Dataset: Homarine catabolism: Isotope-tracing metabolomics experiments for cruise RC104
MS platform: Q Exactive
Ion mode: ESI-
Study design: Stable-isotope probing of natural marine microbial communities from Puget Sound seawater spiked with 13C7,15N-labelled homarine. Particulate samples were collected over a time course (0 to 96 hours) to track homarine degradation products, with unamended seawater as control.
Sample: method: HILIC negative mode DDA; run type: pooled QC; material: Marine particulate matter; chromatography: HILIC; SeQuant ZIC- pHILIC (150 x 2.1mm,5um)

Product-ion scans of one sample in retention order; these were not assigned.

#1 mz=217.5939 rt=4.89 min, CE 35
55.0848 : 12
89.9480 : 12
90.1130 : 14
92.9580 : 13
116.8481 : 16
130.0861 : 28
143.1178 : 20
155.1181 : 19
173.0931 : 26
187.1083 : 100

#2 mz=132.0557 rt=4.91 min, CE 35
59.9730 : 5
64.0182 : 8
65.0134 : 17
67.0290 : 62
77.0133 : 11
81.0446 : 22
91.0290 : 100
93.0003 : 11
105.0446 : 22
132.0557 : 86

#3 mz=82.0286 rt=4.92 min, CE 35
64.0181 : 8
65.9764 : 3
65.9973 : 12
66.0087 : 8
66.0165 : 5
82.0287 : 100

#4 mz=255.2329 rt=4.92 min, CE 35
255.2330 : 100

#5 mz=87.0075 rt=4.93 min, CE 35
54.2617 : 14
56.3786 : 12
68.5633 : 15
71.6868 : 15
79.9105 : 14
82.5324 : 12
87.0076 : 100

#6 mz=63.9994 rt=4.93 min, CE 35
63.9612 : 3
63.9914 : 100
63.9995 : 31

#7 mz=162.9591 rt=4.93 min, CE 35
56.9946 : 100
61.9871 : 10
82.0400 : 5
121.0509 : 30
122.9665 : 43
136.0507 : 6
140.9772 : 33
162.9592 : 8

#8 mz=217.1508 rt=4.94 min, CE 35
60.9336 : 8
73.0396 : 9
74.0237 : 13
130.0863 : 36
143.1182 : 24
145.0115 : 11
173.0925 : 28
176.9284 : 10
187.1083 : 100
197.0460 : 9

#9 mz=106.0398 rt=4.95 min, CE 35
59.9953 : 4
64.0181 : 12
65.0133 : 15
79.0290 : 1
106.0399 : 100

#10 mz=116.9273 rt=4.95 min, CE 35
73.0284 : 1
90.0085 : 1
99.9247 : 20
116.9275 : 100

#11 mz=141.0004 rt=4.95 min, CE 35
63.9612 : 43
74.9310 : 8
74.9926 : 100
81.9024 : 9
132.1338 : 8
141.0008 : 48

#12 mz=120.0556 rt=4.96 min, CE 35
61.9871 : 8
65.0133 : 3
65.9972 : 4
79.0552 : 2
93.0334 : 3
103.9190 : 8
120.0556 : 100

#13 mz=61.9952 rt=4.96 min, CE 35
61.9872 : 100
61.9952 : 27

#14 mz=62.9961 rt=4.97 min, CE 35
60.9919 : 1
62.9961 : 100

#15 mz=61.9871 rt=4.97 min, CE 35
61.9872 : 100
61.9952 : 27

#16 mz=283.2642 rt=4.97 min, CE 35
283.2644 : 100

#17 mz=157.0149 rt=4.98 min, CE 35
65.0132 : 5
74.9926 : 5
78.9722 : 4
79.9799 : 5
90.9702 : 54
92.0494 : 15
93.0527 : 53
115.0291 : 4
130.0401 : 18
157.0152 : 100

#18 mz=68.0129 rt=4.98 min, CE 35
50.0024 : 39
50.1293 : 2
51.4345 : 2
52.5668 : 2
60.4945 : 2
61.4096 : 2
63.2966 : 2
65.9128 : 2
65.9972 : 3
68.0130 : 100

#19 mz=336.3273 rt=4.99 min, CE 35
58.0286 : 3
94.9930 : 2
156.1823 : 2
160.9275 : 2
181.9158 : 2
254.9063 : 2
268.7227 : 2
274.8806 : 4
318.8882 : 4
336.3278 : 100

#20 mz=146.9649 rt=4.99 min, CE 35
61.9872 : 100

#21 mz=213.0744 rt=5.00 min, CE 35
63.9612 : 10
64.9691 : 21
92.0494 : 3
93.0527 : 4
136.0428 : 2
141.0006 : 4
142.0043 : 4
147.0999 : 8
149.1156 : 12
213.0781 : 100

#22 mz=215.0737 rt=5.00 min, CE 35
65.9571 : 11
66.9649 : 20
93.0528 : 4
142.9965 : 3
143.9999 : 4
144.0082 : 5
147.1000 : 9
149.1156 : 14
159.0112 : 3
215.0738 : 100

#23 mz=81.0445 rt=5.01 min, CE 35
64.0181 : 6
65.0134 : 20
81.0447 : 100

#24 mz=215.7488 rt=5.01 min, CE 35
65.9571 : 10
65.9588 : 11
66.9648 : 17
67.9612 : 8
68.9642 : 14
68.9692 : 12
92.0494 : 8
144.0081 : 100
148.1036 : 10
150.1193 : 12

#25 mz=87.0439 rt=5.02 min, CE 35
51.8906 : 2
59.5705 : 2
74.8394 : 3
74.8517 : 3
84.8487 : 2
85.4738 : 3
87.0439 : 100

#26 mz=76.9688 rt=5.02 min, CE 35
59.9661 : 4
59.9841 : 4
76.9688 : 100

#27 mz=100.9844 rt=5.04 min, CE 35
56.9946 : 100
57.0335 : 34
58.0286 : 47
60.9918 : 70
74.9926 : 47
84.9500 : 35

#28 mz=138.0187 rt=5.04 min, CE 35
61.9635 : 5
68.0676 : 5
75.0598 : 5
79.9561 : 7
94.9796 : 9
96.0555 : 9
103.9191 : 18
108.0205 : 33
115.9194 : 9
138.0187 : 100

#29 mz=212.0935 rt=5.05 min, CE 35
63.9613 : 44
64.9691 : 100
92.0494 : 27
93.0335 : 4
136.0429 : 19
141.0007 : 38
146.0967 : 38
148.1123 : 61
156.0117 : 17

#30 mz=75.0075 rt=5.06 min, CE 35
54.4197 : 4
59.9661 : 42
62.3720 : 4
66.1143 : 4
69.2985 : 4
70.0753 : 3
71.7910 : 4
75.0076 : 100

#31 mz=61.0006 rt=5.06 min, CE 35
60.9919 : 100

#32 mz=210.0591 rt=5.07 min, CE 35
63.9612 : 14
64.9690 : 15
92.0494 : 8
141.0006 : 75
156.0116 : 60
210.0590 : 100

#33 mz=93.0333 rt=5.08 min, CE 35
59.9662 : 1
65.0133 : 3
65.0385 : 1
65.9974 : 2
66.0338 : 1
73.0104 : 4
74.9896 : 11
75.9610 : 1
76.9688 : 2
93.0334 : 100

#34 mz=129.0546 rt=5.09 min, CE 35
83.0491 : 54
85.0282 : 100
85.0647 : 82
107.8862 : 51
129.0549 : 87

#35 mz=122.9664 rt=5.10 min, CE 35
56.9946 : 30
58.0287 : 16
59.9842 : 11
64.0181 : 14
65.0133 : 14
81.0446 : 100
82.0288 : 30
96.0444 : 17
115.9419 : 9
118.1609 : 13

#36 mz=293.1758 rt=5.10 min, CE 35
61.9872 : 10
71.0126 : 7
146.9648 : 5
192.1150 : 6
218.9565 : 6
220.1465 : 42
221.1544 : 100
236.1053 : 85
293.1781 : 24

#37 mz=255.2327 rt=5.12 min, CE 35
255.2330 : 100

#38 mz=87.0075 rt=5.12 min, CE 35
66.0906 : 21
68.9082 : 18
87.0077 : 100

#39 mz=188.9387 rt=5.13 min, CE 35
56.9946 : 88
59.9840 : 16
65.0133 : 4
83.0491 : 4
106.0398 : 5
147.0667 : 8
162.9589 : 5
188.9388 : 100

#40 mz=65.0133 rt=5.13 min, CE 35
64.0055 : 2
64.9691 : 1
65.0133 : 100

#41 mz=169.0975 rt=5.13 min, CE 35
61.9872 : 5
81.9521 : 5
82.8799 : 4
84.9501 : 11
87.9796 : 4
125.0962 : 6
142.0402 : 8
151.9173 : 5
169.0975 : 100

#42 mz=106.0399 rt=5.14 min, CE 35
59.9954 : 4
64.0181 : 13
65.0133 : 15
106.0399 : 100

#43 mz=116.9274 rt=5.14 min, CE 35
73.0283 : 1
99.9247 : 19
116.9275 : 100

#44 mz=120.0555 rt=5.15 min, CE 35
61.9871 : 4
65.9973 : 4
69.0186 : 2
79.0289 : 3
103.9190 : 5
120.0556 : 100

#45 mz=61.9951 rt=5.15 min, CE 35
61.9872 : 100
61.9952 : 25

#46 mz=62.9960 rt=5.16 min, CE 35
62.9962 : 100

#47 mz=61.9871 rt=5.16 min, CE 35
61.9872 : 100
61.9952 : 25

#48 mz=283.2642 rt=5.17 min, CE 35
283.2644 : 100

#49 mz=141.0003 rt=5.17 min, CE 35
63.9613 : 50
65.9352 : 9
74.9209 : 9
74.9926 : 100
141.0007 : 47

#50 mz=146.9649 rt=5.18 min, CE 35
61.9872 : 100

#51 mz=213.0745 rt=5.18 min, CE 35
63.9613 : 10
64.9691 : 21
92.0494 : 3
93.0527 : 3
136.0428 : 3
141.0006 : 4
142.0042 : 5
147.1000 : 7
149.1156 : 12
213.0781 : 100

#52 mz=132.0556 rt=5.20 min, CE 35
65.0133 : 9
67.0290 : 73
77.0133 : 7
81.0446 : 18
91.0290 : 100
93.0002 : 13
102.1326 : 7
105.0445 : 22
127.0600 : 7
132.0557 : 75

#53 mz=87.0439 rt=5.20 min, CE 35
63.9147 : 4
65.0441 : 3
65.8855 : 3
66.9231 : 4
84.0992 : 3
87.0440 : 100

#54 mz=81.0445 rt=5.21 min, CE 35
64.0181 : 5
65.0133 : 18
81.0447 : 100

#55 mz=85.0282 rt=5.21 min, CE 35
63.0093 : 11
68.9551 : 18
82.9551 : 11
85.0283 : 100

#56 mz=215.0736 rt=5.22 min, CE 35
65.9571 : 10
66.9649 : 21
93.0527 : 4
138.0388 : 3
142.9964 : 3
143.9998 : 5
144.0081 : 5
147.1000 : 8
149.1156 : 13
215.0738 : 100

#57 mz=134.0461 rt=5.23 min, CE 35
92.0242 : 5
107.0351 : 22
134.0462 : 100

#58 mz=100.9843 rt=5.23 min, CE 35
52.0398 : 15
56.9932 : 16
56.9945 : 100
58.0286 : 31
60.9919 : 47
61.9872 : 29
66.0794 : 14
70.0161 : 14
74.9926 : 40
84.9501 : 27

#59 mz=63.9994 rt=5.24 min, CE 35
59.0880 : 2
63.9995 : 100

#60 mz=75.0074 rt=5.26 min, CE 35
56.2226 : 3
59.9661 : 55
60.2873 : 3
60.8389 : 4
62.8961 : 4
65.8250 : 4
68.5733 : 4
75.0076 : 100
